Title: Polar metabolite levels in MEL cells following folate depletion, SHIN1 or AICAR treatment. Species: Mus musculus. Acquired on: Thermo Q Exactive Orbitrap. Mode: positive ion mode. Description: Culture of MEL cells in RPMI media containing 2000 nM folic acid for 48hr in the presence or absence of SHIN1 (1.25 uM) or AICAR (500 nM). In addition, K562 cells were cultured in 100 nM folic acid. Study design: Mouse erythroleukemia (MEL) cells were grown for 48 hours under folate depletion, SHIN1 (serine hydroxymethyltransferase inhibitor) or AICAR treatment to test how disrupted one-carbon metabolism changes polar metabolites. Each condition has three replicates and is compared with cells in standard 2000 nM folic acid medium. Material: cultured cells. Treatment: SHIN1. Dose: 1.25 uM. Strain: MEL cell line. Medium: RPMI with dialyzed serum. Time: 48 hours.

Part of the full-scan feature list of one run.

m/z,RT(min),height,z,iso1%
354.084,8.63,2.6e5,-,-
340.047,8.65,1.9e6,-,-
230.027,8.65,1.7e6,-,-
192.087,8.65,1.6e6,-,-
342.120,8.65,1.5e6,1,14
294.082,8.65,1.3e6,1,11
176.092,8.65,1.2e6,-,-
444.057,8.65,1.0e6,-,-
209.077,8.65,9.1e5,-,-
499.057,8.65,9.1e5,-,-
244.093,8.65,9.1e5,-,-
448.051,8.65,8.2e5,-,-
276.072,8.65,7.8e5,1,5
352.105,8.65,7.8e5,-,-
208.082,8.65,7.6e5,-,-
118.050,8.65,7.5e5,-,-
194.085,8.65,6.8e5,-,-
241.034,8.65,6.7e5,-,-
497.061,8.65,6.5e5,-,-
259.045,8.65,6.4e5,-,-
347.076,8.65,5.9e5,-,-
230.077,8.65,5.6e5,-,-
184.108,8.65,5.6e5,-,-
225.091,8.65,5.6e5,-,-
299.037,8.65,5.4e5,-,-
292.103,8.65,5.2e5,-,-
442.060,8.65,5.0e5,-,-
166.091,8.65,4.8e5,-,-
306.082,8.65,4.6e5,-,-
341.124,8.65,4.3e5,-,-
85.029,8.65,4.2e5,-,-
256.043,8.65,4.2e5,-,-
450.048,8.65,4.1e5,-,-
268.103,8.65,3.7e5,-,-
275.040,8.65,3.7e5,-,-
308.062,8.65,3.2e5,-,-
397.109,8.65,2.8e5,-,-
357.060,8.65,2.8e5,-,-
410.110,8.65,2.7e5,-,-
236.113,8.65,2.6e5,-,-
373.105,8.65,2.5e5,-,-
346.079,8.65,2.4e5,-,-
330.059,8.65,2.3e5,-,-
324.093,8.65,2.3e5,-,-
344.042,8.65,2.3e5,-,-
275.088,8.67,2.1e6,1,11
314.085,8.67,1.3e6,-,-
265.140,8.67,7.6e5,-,-
297.069,8.67,4.0e5,-,-
302.071,8.67,3.5e5,-,-
339.140,8.67,3.0e5,-,-
332.092,8.67,2.8e5,-,-
238.092,8.69,1.8e6,-,-
401.215,8.69,1.4e6,1,16
220.082,8.69,1.0e6,-,-
172.061,8.69,1.0e6,-,-
191.103,8.69,1.0e6,-,-
230.114,8.69,9.8e5,-,-
216.581,8.69,7.7e5,-,-
138.600,8.69,7.5e5,-,-
360.140,8.69,6.5e5,1,8
228.090,8.69,6.1e5,-,-
260.172,8.69,5.4e5,-,-
226.180,8.69,4.6e5,-,-
84.044,8.69,4.1e5,-,-
402.145,8.69,3.8e5,-,-
207.098,8.69,3.8e5,-,-
401.124,8.69,3.1e5,-,-
363.140,8.69,2.5e5,-,-
264.089,8.69,2.3e5,-,-
342.104,8.69,2.3e5,-,-
454.137,8.69,2.3e5,-,-
174.088,8.69,2.3e5,-,-
241.155,8.69,2.2e5,-,-
432.155,8.71,1.4e6,1,13
375.199,8.71,5.3e5,1,7
412.118,8.71,3.1e5,-,-
107.066,8.73,1.4e6,-,-
78.067,8.73,9.3e5,-,-
247.129,8.73,3.0e5,-,-
328.114,8.73,2.6e5,-,-
90.091,8.73,2.6e5,-,-
88.039,8.73,2.6e5,-,-
358.197,8.75,3.1e5,-,-
332.147,8.77,1.2e6,1,11
218.114,8.77,9.3e5,-,-
124.073,8.77,5.0e5,-,-
311.108,8.77,2.6e5,-,-
118.079,8.80,1.8e6,-,-
164.085,8.80,6.0e5,-,-
230.186,8.80,4.1e5,-,-
157.074,8.80,3.7e5,-,-
241.023,8.80,3.0e5,-,-
111.075,8.80,2.1e5,-,-
402.133,8.84,1.4e6,-,-
86.096,8.84,4.4e5,-,-
310.113,8.84,4.0e5,-,-
316.066,8.84,3.9e5,-,-
258.064,8.84,2.7e5,-,-
204.064,8.84,2.5e5,-,-
130.159,8.84,2.5e5,-,-
307.040,8.86,4.5e5,-,-
132.060,8.88,1.1e6,-,-
251.124,8.88,1.1e6,-,-
343.153,8.88,6.3e5,-,-
98.984,8.88,5.0e5,-,-
258.080,8.88,3.5e5,-,-
469.198,8.88,2.4e5,-,-
401.137,8.90,3.7e5,-,-
125.000,8.92,1.9e6,-,-
132.061,8.92,1.7e6,-,-
262.103,8.92,1.2e6,2,19
132.072,8.92,6.5e5,-,-
698.265,8.92,6.0e5,-,-
261.605,8.92,4.6e5,-,-
132.106,8.92,4.6e5,-,-
294.109,8.92,3.5e5,-,-
318.078,8.92,3.4e5,-,-
71.073,8.92,3.4e5,-,-
312.121,8.92,2.8e5,-,-
169.134,8.92,2.4e5,-,-
666.132,8.92,2.4e5,-,-
414.065,8.92,2.2e5,-,-
403.136,8.92,2.2e5,-,-
296.066,8.94,1.1e6,-,-
261.172,8.94,4.5e5,-,-
397.154,8.94,3.1e5,-,-
261.180,8.94,2.6e5,-,-
184.073,8.96,2.0e6,-,-
361.087,8.96,1.6e6,-,-
760.583,8.96,4.3e5,-,-
128.107,8.96,4.2e5,-,-
90.058,8.96,3.8e5,-,-
302.063,8.96,3.3e5,-,-
97.028,8.96,2.9e5,-,-
386.169,8.96,2.8e5,-,-
344.074,8.96,2.4e5,-,-
296.098,8.97,6.2e5,-,-
446.159,8.99,1.1e6,-,-
133.063,8.99,7.8e5,-,-
275.087,8.99,7.8e5,-,-
283.110,8.99,7.7e5,-,-
258.004,8.99,5.6e5,-,-
432.143,8.99,3.9e5,-,-
297.069,8.99,3.8e5,-,-
445.163,8.99,3.3e5,-,-
198.124,8.99,3.2e5,-,-
349.088,8.99,3.1e5,-,-
194.078,8.99,2.8e5,-,-
322.124,8.99,2.3e5,-,-
288.055,8.99,2.1e5,-,-
380.112,9.01,1.3e6,1,15
83.060,9.03,8.8e5,-,-
309.129,9.03,6.9e5,1,6
159.077,9.03,5.8e5,-,-
193.083,9.03,5.1e5,-,-
230.096,9.03,3.5e5,-,-
131.118,9.03,2.9e5,-,-
130.062,9.03,2.6e5,-,-
355.068,9.03,2.3e5,-,-
308.108,9.05,5.3e5,-,-
252.144,9.07,2.0e6,-,-
277.103,9.07,1.1e6,-,-
405.209,9.07,6.0e5,1,17
185.092,9.07,3.7e5,-,-
328.187,9.07,3.7e5,-,-
153.053,9.07,3.6e5,-,-
111.055,9.07,2.9e5,-,-
307.027,9.07,2.6e5,-,-
189.051,9.07,2.2e5,-,-
172.133,9.07,2.2e5,-,-
124.087,9.07,2.2e5,-,-
305.109,9.07,2.1e5,-,-
333.086,9.09,1.0e6,1,16
297.057,9.09,4.4e5,-,-
119.045,9.11,1.8e6,-,-
261.108,9.11,5.3e5,1,12
173.056,9.11,4.7e5,-,-
148.043,9.11,4.3e5,-,-
376.129,9.11,4.2e5,1,19
240.072,9.11,3.1e5,-,-
334.124,9.11,2.9e5,-,-
156.053,9.11,2.7e5,-,-
217.082,9.11,2.4e5,-,-
163.072,9.11,2.3e5,-,-
232.044,9.11,2.2e5,-,-
214.032,9.11,2.2e5,-,-
320.091,9.12,1.4e6,-,-
234.077,9.14,5.0e5,-,-
329.146,9.14,4.2e5,1,6
143.045,9.14,2.7e5,-,-
330.140,9.14,2.6e5,-,-
302.071,9.14,2.6e5,-,-
154.100,9.18,1.0e6,-,-
223.048,9.18,5.0e5,-,-
248.035,9.18,3.9e5,-,-
125.071,9.18,3.6e5,-,-
201.051,9.18,3.6e5,-,-
209.077,9.18,2.2e5,-,-
130.056,9.22,1.2e6,-,-
